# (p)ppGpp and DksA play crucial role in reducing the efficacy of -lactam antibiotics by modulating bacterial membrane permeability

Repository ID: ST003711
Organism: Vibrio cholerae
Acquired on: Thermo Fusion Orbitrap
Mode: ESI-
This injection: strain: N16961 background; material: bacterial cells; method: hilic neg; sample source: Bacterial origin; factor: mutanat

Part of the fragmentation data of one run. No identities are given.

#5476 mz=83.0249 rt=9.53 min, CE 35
x: [53.7472, 60.5644, 74.4906, 62.4174, 50.3086, 55.6254]
i: [100, 98, 97, 92, 85, 84]

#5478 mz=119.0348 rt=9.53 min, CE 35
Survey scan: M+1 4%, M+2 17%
x: [59.0135]
i: [100]

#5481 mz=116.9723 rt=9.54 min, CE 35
x: [59.0133, 73.0290, 99.9252, 75.0082, 51.9708, 111.9617, 86.9106, 99.1388]
i: [100, 58, 44, 34, 31, 31, 30, 28]

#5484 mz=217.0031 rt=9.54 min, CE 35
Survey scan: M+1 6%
x: [59.0135, 174.9920, 109.9541, 147.8439]
i: [100, 37, 9, 8]

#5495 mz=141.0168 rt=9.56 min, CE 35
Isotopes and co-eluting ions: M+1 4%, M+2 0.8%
x: [59.0135]
i: [100]

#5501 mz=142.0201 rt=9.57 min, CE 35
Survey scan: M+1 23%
x: [59.0135, 60.0169, 124.0588, 60.0713]
i: [100, 23, 4, 3]

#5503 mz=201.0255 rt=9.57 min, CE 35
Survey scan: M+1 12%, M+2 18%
x: [59.0135, 53.3609, 160.2079, 201.0257, 148.6078]
i: [100, 12, 12, 10, 9]

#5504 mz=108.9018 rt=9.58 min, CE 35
x: [77.7641, 96.4391, 57.1917, 98.5018, 89.5242, 57.9918, 50.7930, 68.6974, 73.4993, 103.1404]
i: [100, 94, 84, 82, 79, 75, 75, 74, 74, 71]

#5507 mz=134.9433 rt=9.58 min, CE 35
x: [59.0134, 74.8848, 80.0636, 81.9550, 87.0867]
i: [100, 44, 42, 41, 40]

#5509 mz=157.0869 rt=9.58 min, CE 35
x: [59.0135]
i: [100]

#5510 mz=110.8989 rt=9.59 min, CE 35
x: [76.2903, 66.1097, 75.7089, 66.1687, 59.2814]
i: [100, 92, 91, 89, 87]

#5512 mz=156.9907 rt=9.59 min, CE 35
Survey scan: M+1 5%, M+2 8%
x: [59.0135]
i: [100]

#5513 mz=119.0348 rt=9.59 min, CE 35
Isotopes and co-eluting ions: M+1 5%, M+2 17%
x: [59.0135]
i: [100]

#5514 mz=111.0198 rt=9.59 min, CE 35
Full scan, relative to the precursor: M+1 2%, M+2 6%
x: [111.0195, 51.3653, 92.5230, 97.7960, 84.2517]
i: [100, 35, 35, 34, 33]

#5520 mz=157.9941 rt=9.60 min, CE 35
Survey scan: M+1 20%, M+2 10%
x: [59.0135, 60.0169]
i: [100, 30]

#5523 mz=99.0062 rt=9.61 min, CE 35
x: [60.9927, 59.0133, 82.9093, 91.1074]
i: [100, 81, 21, 19]

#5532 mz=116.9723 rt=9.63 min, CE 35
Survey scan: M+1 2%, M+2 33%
x: [59.0134, 99.9253, 73.0290, 50.9730]
i: [100, 44, 39, 25]

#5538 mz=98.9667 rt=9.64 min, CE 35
x: [59.0133, 60.9926, 62.9570, 61.9597]
i: [100, 84, 27, 20]

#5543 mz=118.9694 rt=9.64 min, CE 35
x: [59.0136]
i: [100]

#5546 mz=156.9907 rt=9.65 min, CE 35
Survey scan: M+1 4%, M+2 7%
x: [59.0135]
i: [100]

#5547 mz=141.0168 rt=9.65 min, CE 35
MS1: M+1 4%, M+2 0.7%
x: [59.0135]
i: [100]

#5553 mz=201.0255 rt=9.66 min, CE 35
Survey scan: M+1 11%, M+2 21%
x: [59.0135, 145.8667, 161.9584, 196.2334, 124.8309]
i: [100, 11, 10, 9, 9]

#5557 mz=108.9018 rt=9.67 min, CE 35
x: [59.1858, 72.9876, 63.7388, 95.5870, 66.7894, 77.8606]
i: [100, 83, 78, 71, 70, 68]

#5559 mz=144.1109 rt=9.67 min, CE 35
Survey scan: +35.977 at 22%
x: [61.9878, 53.4655, 51.2105, 144.1106, 137.7097, 68.1815, 66.1241, 51.7666, 113.3447, 108.8090]
i: [100, 32, 31, 31, 29, 28, 27, 27, 26, 26]

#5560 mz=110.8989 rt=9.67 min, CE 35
x: [98.8765, 57.2769, 95.7699, 50.8473, 58.3183]
i: [100, 96, 89, 88, 88]

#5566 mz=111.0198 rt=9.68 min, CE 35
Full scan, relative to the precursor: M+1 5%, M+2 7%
x: [111.0194, 76.1272, 108.7869, 80.6781, 88.4025, 87.8057, 101.8515]
i: [100, 60, 58, 52, 52, 51, 51]

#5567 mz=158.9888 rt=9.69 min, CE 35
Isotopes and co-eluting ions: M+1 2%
x: [59.0135, 61.0176, 60.9926, 60.0168]
i: [100, 4, 3, 3]

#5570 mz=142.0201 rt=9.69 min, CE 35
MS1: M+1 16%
x: [59.0135, 60.0167, 64.7980, 130.4137, 131.7222, 69.3248, 125.0639, 64.6760, 66.1586]
i: [100, 12, 4, 3, 3, 3, 3, 3, 3]

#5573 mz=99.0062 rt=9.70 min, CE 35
x: [60.9928, 59.0133, 80.0931, 60.9940]
i: [100, 91, 20, 20]

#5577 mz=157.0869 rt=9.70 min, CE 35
x: [59.0135]
i: [100]

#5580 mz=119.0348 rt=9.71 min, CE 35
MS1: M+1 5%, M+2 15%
x: [59.0135]
i: [100]

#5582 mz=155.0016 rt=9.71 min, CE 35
x: [59.0135, 76.9695]
i: [100, 2]

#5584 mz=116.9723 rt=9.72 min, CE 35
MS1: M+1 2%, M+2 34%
x: [59.0134, 73.0289, 99.9251, 83.9535, 78.8973]
i: [100, 69, 53, 49, 46]

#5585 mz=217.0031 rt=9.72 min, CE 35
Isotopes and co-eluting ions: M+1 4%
x: [59.0135, 174.9919, 198.1931, 179.9555]
i: [100, 20, 8, 7]

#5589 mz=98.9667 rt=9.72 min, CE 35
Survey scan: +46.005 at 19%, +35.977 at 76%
x: [60.9926, 59.0134, 62.0390, 74.2673, 52.3652, 89.8393, 88.1972, 86.4464]
i: [100, 68, 24, 23, 22, 21, 20, 19]

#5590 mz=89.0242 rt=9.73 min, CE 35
x: [89.0239, 84.9209, 68.9779, 61.0714, 84.0379]
i: [100, 78, 75, 73, 71]

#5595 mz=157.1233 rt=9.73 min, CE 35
x: [59.0135]
i: [100]

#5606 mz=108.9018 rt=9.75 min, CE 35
x: [69.9064, 59.0144, 57.1482, 76.9730, 54.6706]
i: [100, 98, 93, 88, 88]

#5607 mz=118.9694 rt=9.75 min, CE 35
x: [59.0135]
i: [100]

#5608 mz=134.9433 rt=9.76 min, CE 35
x: [59.0134, 99.9253, 97.8543]
i: [100, 55, 43]

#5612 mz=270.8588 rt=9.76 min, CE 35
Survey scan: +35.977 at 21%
x: [150.0052, 149.9924, 225.2702, 59.0134, 110.8669, 115.9575]
i: [100, 97, 97, 83, 75, 73]

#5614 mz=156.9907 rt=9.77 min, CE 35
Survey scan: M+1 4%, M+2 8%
x: [59.0135]
i: [100]

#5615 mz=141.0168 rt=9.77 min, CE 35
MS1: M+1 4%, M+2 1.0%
x: [59.0135]
i: [100]

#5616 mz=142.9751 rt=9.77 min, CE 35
x: [59.0135, 80.9163, 99.0059, 60.0169, 91.0686, 61.0176, 84.1098]
i: [100, 4, 4, 3, 3, 3, 2]

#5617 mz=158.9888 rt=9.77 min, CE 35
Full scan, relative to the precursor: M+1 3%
x: [59.0135, 61.0175, 60.0168]
i: [100, 4, 3]

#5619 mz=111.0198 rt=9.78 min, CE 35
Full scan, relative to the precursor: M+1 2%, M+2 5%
x: [111.0194, 69.6850, 80.5599, 58.4749, 103.6216, 87.6811]
i: [100, 56, 51, 50, 48, 47]

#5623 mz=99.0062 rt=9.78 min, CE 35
x: [60.9929, 59.0134, 93.6601, 58.1062, 58.1613, 60.5688, 68.2362]
i: [100, 96, 22, 21, 20, 20, 19]

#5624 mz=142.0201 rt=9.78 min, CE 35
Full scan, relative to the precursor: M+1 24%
x: [59.0135, 60.0168, 136.0588, 58.9255]
i: [100, 21, 3, 3]

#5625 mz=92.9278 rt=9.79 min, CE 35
x: [65.0140, 59.0134, 81.4159, 65.4238, 57.6598, 54.7010, 60.9904]
i: [100, 52, 46, 39, 37, 37, 37]

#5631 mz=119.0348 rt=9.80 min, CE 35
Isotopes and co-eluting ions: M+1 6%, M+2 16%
x: [59.0135]
i: [100]

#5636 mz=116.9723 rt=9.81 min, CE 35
x: [59.0135, 73.0290, 99.9253]
i: [100, 65, 53]
